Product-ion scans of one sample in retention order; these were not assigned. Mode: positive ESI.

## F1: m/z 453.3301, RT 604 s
98.9814 [20.7] 158.9628 [8.9] 170.0229 [7.2] 187.0337 [97.7]
188.0376 [13.5] 216.9296 [16.4] 245.0638 [8.2] 381.7738 [9.2]
385.1730 [8.2] 405.9481 [6.9] 450.7378 [13.2] 451.1693 [11.8]
451.2180 [9.9] 453.3319 [100.0]

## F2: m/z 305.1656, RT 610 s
90.9755 [15.7] 91.0516 [22.2] 158.9706 [58.3] 168.0344 [36.1]
212.2351 [100.0] 221.0246 [14.8] 222.9719 [27.8] 237.0913 [27.8]
258.0053 [37.0] 275.3216 [25.9]

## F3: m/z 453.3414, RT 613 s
187.0349 [100.0] 203.1241 [18.1] 205.0528 [17.5] 216.9173 [10.6]
267.1696 [17.5] 383.0150 [18.1] 385.1758 [17.5] 397.0262 [13.1]
447.2967 [10.6] 451.3252 [13.1]

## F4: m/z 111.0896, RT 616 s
110.0717 [16.7] 111.0694 [15.4] 111.0898 [100.0]

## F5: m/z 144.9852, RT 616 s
110.9747 [2.1] 121.9640 [100.0] 122.9673 [2.1] 124.0172 [1.1]
131.9595 [29.5] 132.9615 [1.1]

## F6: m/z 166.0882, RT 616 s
83.0589 [10.2] 84.0442 [5.9] 96.0794 [5.0] 107.0595 [4.6]
120.0704 [4.0] 123.0772 [4.6] 124.0848 [100.0] 125.0690 [5.4]
147.0765 [3.6] 148.0845 [4.0] 151.0130 [5.2]

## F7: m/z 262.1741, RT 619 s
126.0269 [100.0] 139.9762 [57.2] 162.0628 [71.5] 195.9551 [62.9]
220.1505 [85.8] 238.1678 [91.4] 244.1453 [51.4] 245.1672 [88.6]

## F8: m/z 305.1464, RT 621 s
87.9744 [24.8] 91.0517 [19.8] 104.0075 [21.5] 129.0722 [20.7]
151.0095 [47.9] 168.0357 [27.3] 170.0295 [18.2] 190.0214 [100.0]
200.2149 [14.9] 212.2189 [19.0] 213.2372 [39.7] 227.1265 [16.5]
252.1165 [17.4] 303.1244 [22.3]

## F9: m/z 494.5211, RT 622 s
90.9751 [46.9] 158.9605 [20.7] 162.9875 [28.8] 203.1248 [19.8]
226.9498 [100.0] 242.2878 [21.6] 267.1732 [17.1] 297.2956 [18.9]
325.3910 [24.3] 337.9031 [22.5] 375.2092 [19.8] 453.3294 [48.7]
455.3472 [18.9] 489.7938 [17.1]

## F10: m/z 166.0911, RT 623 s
84.0424 [14.5] 124.0851 [100.0] 125.0717 [7.2] 125.0958 [7.8]
148.0893 [13.1]

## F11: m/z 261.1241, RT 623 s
90.9760 [56.4] 133.0752 [51.3] 135.0737 [66.7] 158.9626 [61.6]
159.9677 [64.1] 163.1387 [64.1] 216.0595 [100.0] 259.2253 [61.6]

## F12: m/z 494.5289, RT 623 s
158.9620 [13.9] 187.0348 [21.4] 188.9509 [15.0] 190.9053 [16.8]
222.9705 [13.9] 286.8094 [13.3] 352.2724 [12.7] 425.0900 [17.3]
453.3277 [26.6] 454.3348 [23.1] 457.3307 [16.2] 492.4122 [12.7]
492.5284 [17.9] 494.5233 [100.0]

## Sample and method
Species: Homo sapiens
Acquired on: maXis
Study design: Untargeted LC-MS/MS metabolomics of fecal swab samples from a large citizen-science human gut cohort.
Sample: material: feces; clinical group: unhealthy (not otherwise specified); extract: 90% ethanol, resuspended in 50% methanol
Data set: AmericanGut3K dataset
Accession: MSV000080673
